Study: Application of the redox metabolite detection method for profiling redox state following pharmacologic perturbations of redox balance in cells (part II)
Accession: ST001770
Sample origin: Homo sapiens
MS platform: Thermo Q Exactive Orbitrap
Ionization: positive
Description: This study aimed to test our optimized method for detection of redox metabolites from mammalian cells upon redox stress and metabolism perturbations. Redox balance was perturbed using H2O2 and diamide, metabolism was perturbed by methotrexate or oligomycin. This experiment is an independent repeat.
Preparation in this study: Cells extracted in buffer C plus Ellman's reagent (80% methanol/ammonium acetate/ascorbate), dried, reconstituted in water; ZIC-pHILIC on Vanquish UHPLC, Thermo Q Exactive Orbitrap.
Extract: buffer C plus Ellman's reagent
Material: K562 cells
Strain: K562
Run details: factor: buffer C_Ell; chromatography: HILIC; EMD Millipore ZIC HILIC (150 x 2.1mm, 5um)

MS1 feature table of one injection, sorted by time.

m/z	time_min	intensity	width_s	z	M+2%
308.133	5.95	4.7e4	9	-	-
174.124	5.99	8.0e5	15	-	-
146.060	5.99	7.7e5	9	-	-
199.180	5.99	4.1e5	235	-	-
258.108	5.99	2.9e5	19	-	-
431.384	5.99	2.0e5	32	-	-
157.133	5.99	1.2e5	72	-	-
836.584	5.99	1.1e5	28	-	-
353.119	5.99	1.1e5	43	-	-
235.080	5.99	8.4e4	9	-	-
150.051	6.03	3.2e5	9	-	-
188.060	6.03	1.6e5	9	-	-
146.081	6.03	1.5e5	24	-	-
358.233	6.03	1.1e5	35	-	-
177.113	6.03	1.0e5	26	-	-
163.075	6.03	9.8e4	9	-	-
652.935	6.03	9.4e4	22	-	-
150.009	6.03	9.0e4	9	-	-
560.469	6.03	9.0e4	24	-	-
526.430	6.03	6.6e4	11	-	-
158.081	6.06	6.2e5	45	-	-
90.066	6.06	3.9e5	13	-	-
194.022	6.06	2.8e5	22	-	-
645.032	6.06	2.0e5	19	-	-
237.196	6.06	1.6e5	69	-	-
153.057	6.06	1.5e5	17	-	-
178.130	6.06	1.5e5	15	-	-
340.267	6.06	1.4e5	32	-	-
143.073	6.06	1.2e5	17	-	-
747.606	6.06	1.0e5	11	-	-
189.067	6.06	9.3e4	19	-	-
436.341	6.06	8.7e4	26	-	-
85.028	6.06	8.1e4	19	-	-
249.060	6.10	5.5e5	22	-	-
150.052	6.10	5.2e5	13	-	-
151.058	6.10	4.7e5	15	-	-
118.065	6.10	4.6e5	17	-	-
135.027	6.10	4.5e5	19	-	-
337.161	6.10	3.5e5	13	-	-
171.028	6.10	3.1e5	17	-	-
150.063	6.10	3.0e5	17	-	-
87.026	6.10	2.7e5	17	-	-
431.168	6.10	2.4e5	15	-	-
206.094	6.10	2.2e5	17	-	-
287.118	6.10	2.2e5	11	-	-
166.107	6.10	2.1e5	15	-	-
156.051	6.10	1.8e5	13	-	-
428.275	6.10	1.7e5	32	-	-
151.055	6.10	1.7e5	17	-	-
176.092	6.10	1.5e5	47	-	-
198.104	6.10	1.4e5	19	-	-
420.223	6.10	1.3e5	17	-	-
294.054	6.10	9.8e4	30	-	-
399.250	6.10	9.1e4	50	-	-
125.071	6.10	9.1e4	26	-	-
162.112	6.10	8.9e4	13	-	-
325.143	6.10	8.5e4	26	-	-
477.151	6.10	8.4e4	15	-	-
115.021	6.10	7.3e4	17	-	-
151.112	6.10	6.5e4	13	-	-
364.135	6.10	5.9e4	11	-	-
243.052	6.13	1.1e6	19	1	10
138.048	6.13	1.0e6	19	1	-
159.092	6.13	8.1e5	19	-	-
160.108	6.13	7.2e5	13	-	-
144.081	6.13	5.3e5	19	-	-
102.055	6.13	3.9e5	19	-	-
132.081	6.13	3.6e5	19	-	-
205.087	6.13	3.0e5	24	-	-
238.115	6.13	2.4e5	17	-	-
170.060	6.13	2.2e5	19	-	-
205.107	6.13	2.0e5	11	-	-
89.107	6.13	1.9e5	80	-	-
155.068	6.13	1.6e5	13	-	-
147.063	6.13	1.4e5	13	-	-
215.131	6.13	1.3e5	19	-	-
130.065	6.13	1.3e5	24	-	-
117.057	6.13	1.1e5	17	-	-
782.563	6.13	1.0e5	26	-	-
388.189	6.13	1.0e5	15	-	-
134.031	6.13	9.5e4	13	-	-
210.061	6.13	8.8e4	46	-	-
74.024	6.13	7.9e4	19	-	-
115.054	6.13	7.7e4	19	-	-
445.977	6.13	6.2e4	9	-	-
443.228	6.13	5.9e4	9	-	-
174.127	6.13	5.5e4	13	-	-
134.035	6.17	5.2e5	19	-	-
299.118	6.17	2.1e5	17	-	-
109.063	6.17	1.3e5	19	-	-
150.010	6.17	1.2e5	11	-	-
208.118	6.17	1.1e5	20	-	-
203.139	6.17	1.1e5	15	-	-
383.399	6.17	9.4e4	26	-	-
244.129	6.17	9.1e4	9	-	-
674.010	6.17	7.6e4	11	-	-
211.043	6.17	6.9e4	9	-	-
447.346	6.17	6.4e4	9	-	-
238.180	6.17	5.8e4	11	-	-
168.077	6.21	4.7e5	26	-	-
205.089	6.21	2.0e5	13	-	-
188.064	6.21	2.0e5	11	-	-
158.068	6.21	1.7e5	17	-	-
509.217	6.21	1.2e5	28	-	-
174.998	6.21	1.2e5	22	-	-
227.175	6.21	1.1e5	35	-	-
285.200	6.21	1.1e5	30	-	-
330.008	6.21	1.0e5	30	-	-
250.064	6.21	7.6e4	17	-	-
174.112	6.21	4.8e4	9	-	-
138.055	6.24	5.7e5	19	-	-
688.217	6.24	5.4e5	24	1	-
150.077	6.24	4.4e5	17	-	-
178.086	6.24	3.0e5	15	-	-
156.077	6.24	2.9e5	63	-	-
193.095	6.24	2.0e5	45	-	-
372.065	6.24	1.0e5	30	-	-
203.183	6.24	8.6e4	72	-	-
147.162	6.24	6.7e4	9	-	-
209.068	6.24	6.7e4	9	-	-
837.588	6.24	4.9e4	9	-	-
162.998	6.28	1.3e5	30	-	-
283.116	6.28	1.1e5	15	-	-
185.064	6.28	9.4e4	17	-	-
214.126	6.28	9.2e4	59	-	-
601.334	6.32	2.9e5	24	1	-
325.038	6.32	1.3e5	11	-	-
186.087	6.32	1.2e5	15	-	-
159.065	6.32	1.1e5	24	-	-
225.084	6.32	7.6e4	13	-	-
257.053	6.35	4.4e5	11	-	-
184.060	6.35	3.9e5	13	-	-
264.155	6.35	3.4e5	9	-	-
174.014	6.35	3.3e5	15	-	-
202.071	6.35	2.7e5	13	-	-
198.087	6.35	2.1e5	15	-	-
222.097	6.35	1.9e5	50	-	-
199.063	6.35	1.7e5	13	-	-
227.102	6.35	1.6e5	19	-	-
201.087	6.35	1.5e5	17	-	-
182.190	6.35	1.3e5	26	-	-
569.985	6.35	1.2e5	13	-	-
165.051	6.35	1.1e5	22	-	-
266.074	6.35	1.1e5	17	-	-
140.002	6.35	8.3e4	15	-	-
98.984	6.35	4.9e4	9	-	-
155.107	6.35	4.7e4	11	-	-
200.184	6.35	4.7e4	9	-	-
413.141	6.39	5.1e5	15	-	-
170.117	6.39	4.1e5	13	-	-
709.196	6.39	3.9e5	22	1	-
423.187	6.39	3.8e5	9	-	-
115.123	6.39	3.4e5	74	-	-
303.056	6.39	1.9e5	9	-	-
540.012	6.39	1.4e5	11	-	-
145.170	6.39	9.6e4	65	-	-
677.742	6.39	8.2e4	24	-	-
262.128	6.42	9.2e5	9	-	-
371.192	6.42	8.7e5	11	-	-
397.013	6.42	7.5e5	6	-	-
255.108	6.42	7.3e5	11	-	-
244.079	6.42	5.3e5	15	-	-
253.129	6.42	4.7e5	11	-	-
244.092	6.42	4.6e5	13	-	-
112.050	6.42	4.5e5	13	-	-
245.149	6.42	4.4e5	9	-	-
204.043	6.42	4.0e5	15	-	-
392.057	6.42	4.0e5	9	-	-
375.031	6.42	3.2e5	9	-	-
346.110	6.42	3.0e5	9	-	-
426.081	6.42	3.0e5	9	-	-
261.120	6.42	2.8e5	13	-	-
230.113	6.42	2.3e5	11	-	-
181.053	6.42	1.7e5	9	-	-
160.042	6.42	1.2e5	61	-	-
132.065	6.42	1.1e5	15	-	-
445.977	6.42	1.0e5	22	-	-
337.030	6.42	1.0e5	59	-	-
150.064	6.42	9.4e4	9	-	-
532.438	6.42	8.5e4	67	-	-
385.255	6.42	7.7e4	26	-	-
225.196	6.42	6.9e4	11	-	-
281.099	6.42	5.9e4	11	-	-
174.128	6.42	5.8e4	17	-	-
348.994	6.46	1.1e6	9	1	-
600.074	6.46	8.0e5	9	-	-
776.966	6.46	7.4e5	9	1	26
114.091	6.46	5.9e5	241	-	-
171.076	6.46	5.6e5	11	-	-
208.063	6.46	4.1e5	9	-	-
413.007	6.46	4.1e5	6	-	-
168.011	6.46	4.0e5	11	-	-
159.076	6.46	3.7e5	13	-	-
204.086	6.46	3.1e5	50	-	-
203.102	6.46	2.9e5	13	-	-
217.118	6.46	2.8e5	13	-	-
131.047	6.46	2.7e5	9	-	-
172.060	6.46	2.7e5	11	-	-
559.998	6.46	2.4e5	6	-	-
251.069	6.46	2.4e5	6	-	-
